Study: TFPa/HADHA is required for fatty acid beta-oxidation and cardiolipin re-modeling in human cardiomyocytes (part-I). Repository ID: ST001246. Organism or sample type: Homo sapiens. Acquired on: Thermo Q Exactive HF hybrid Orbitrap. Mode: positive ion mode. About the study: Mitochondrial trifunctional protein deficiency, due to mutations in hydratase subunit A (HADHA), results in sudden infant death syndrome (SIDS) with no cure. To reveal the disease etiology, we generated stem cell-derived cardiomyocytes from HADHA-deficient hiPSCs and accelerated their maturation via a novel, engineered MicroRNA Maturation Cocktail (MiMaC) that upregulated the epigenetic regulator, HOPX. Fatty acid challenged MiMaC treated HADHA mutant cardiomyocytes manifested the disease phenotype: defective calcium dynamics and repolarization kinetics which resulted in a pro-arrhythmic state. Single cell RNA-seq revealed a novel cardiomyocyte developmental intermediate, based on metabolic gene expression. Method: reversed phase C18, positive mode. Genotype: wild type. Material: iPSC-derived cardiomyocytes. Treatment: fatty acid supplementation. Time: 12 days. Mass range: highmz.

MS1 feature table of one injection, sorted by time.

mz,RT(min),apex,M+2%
1465.9048,8.81,6.2e4,-
1666.7791,8.81,5.9e4,-
1683.8710,8.81,5.5e4,-
1569.4098,8.81,5.4e4,-
1602.3613,8.81,5.2e4,-
1713.8001,8.81,5.1e4,-
1600.3725,8.81,4.5e4,-
1382.3977,8.81,4.2e4,-
1577.8552,8.81,4.1e4,-
1454.9202,8.81,4.0e4,62
1725.7343,8.81,3.7e4,-
1385.3960,8.81,3.7e4,52
1644.8408,8.81,3.7e4,-
1571.8770,8.81,5.1e4,-
1468.4289,8.82,1.6e5,-
1519.3829,8.82,8.6e4,-
1589.8397,8.82,4.0e4,-
1548.8713,8.82,3.1e5,-
1397.9492,8.82,2.7e5,-
1494.0163,8.82,2.6e5,-
1544.3988,8.82,1.3e5,-
1600.8971,8.82,1.1e5,-
1464.9945,8.82,8.4e4,-
1483.8895,8.82,8.3e4,-
1603.3567,8.82,7.0e4,-
1512.4109,8.82,5.9e4,-
1485.9011,8.82,4.8e4,-
1667.7800,8.82,4.7e4,-
1714.8034,8.82,4.5e4,-
1678.8336,8.82,3.8e4,-
1674.3270,8.82,3.7e4,-
1490.4146,8.82,1.7e5,-
1551.8759,8.82,8.1e4,-
1717.8114,8.82,4.0e4,-
1504.4272,8.83,2.9e5,-
1479.4207,8.83,1.9e5,-
1607.8212,8.83,1.3e5,-
1605.8247,8.83,1.1e5,-
1573.3765,8.83,9.2e4,-
1520.9460,8.83,8.6e4,-
1655.8423,8.83,8.5e4,-
1658.8546,8.83,7.6e4,-
1665.7756,8.83,6.9e4,-
1610.8463,8.83,6.6e4,-
1616.8666,8.83,6.6e4,-
1550.3736,8.83,6.1e4,-
1630.8346,8.83,5.7e4,-
1649.8204,8.83,5.0e4,-
1723.7347,8.83,4.8e4,-
1543.8612,8.83,4.4e4,-
1466.4143,8.83,4.3e4,-
1645.8489,8.83,3.8e4,-
1684.8595,8.83,3.8e4,-
1461.9122,8.83,8.1e4,-
1586.3801,8.83,5.8e4,-
1548.3708,8.83,5.3e4,-
1663.7824,8.83,5.0e4,-
1603.8594,8.84,7.0e4,-
1592.8713,8.84,5.6e4,-
1518.4440,8.84,1.3e5,-
1532.3940,8.84,7.8e4,-
1527.9187,8.84,7.3e4,-
1567.8617,8.84,6.5e4,-
1691.7988,8.84,6.5e4,69
1562.3762,8.84,6.2e4,-
1604.3644,8.84,6.0e4,-
1560.8831,8.84,5.9e4,-
1557.4022,8.84,5.7e4,-
1563.8675,8.84,4.9e4,-
1570.8823,8.84,4.5e4,-
1660.8590,8.84,4.5e4,-
1617.3612,8.84,4.3e4,-
1689.7986,8.84,4.0e4,-
1508.8995,8.84,4.0e4,-
1481.4364,8.85,3.2e5,-
1492.4307,8.85,2.7e5,-
1503.4209,8.85,2.7e5,-
1481.9383,8.85,2.5e5,-
1576.8885,8.85,1.8e5,-
1631.8374,8.85,1.2e5,82
1575.3817,8.85,1.0e5,-
1531.8942,8.85,1.0e5,96
1507.9317,8.85,7.7e4,-
1489.4221,8.85,7.3e4,-
1588.3899,8.85,6.4e4,-
1501.4143,8.85,5.9e4,-
1588.8797,8.85,5.8e4,-
1559.9137,8.85,5.5e4,-
1579.8693,8.85,4.7e4,-
1572.3748,8.85,4.7e4,-
1555.8918,8.85,4.6e4,-
1525.9020,8.85,4.4e4,-
1627.8216,8.85,3.8e4,-
1398.9523,8.86,2.3e5,-
1416.9830,8.86,1.2e5,-
1465.9971,8.86,8.7e4,-
1583.8995,8.86,7.5e4,-
1524.4055,8.86,7.5e4,-
1470.4458,8.86,5.8e4,-
1478.4192,8.86,5.1e4,-
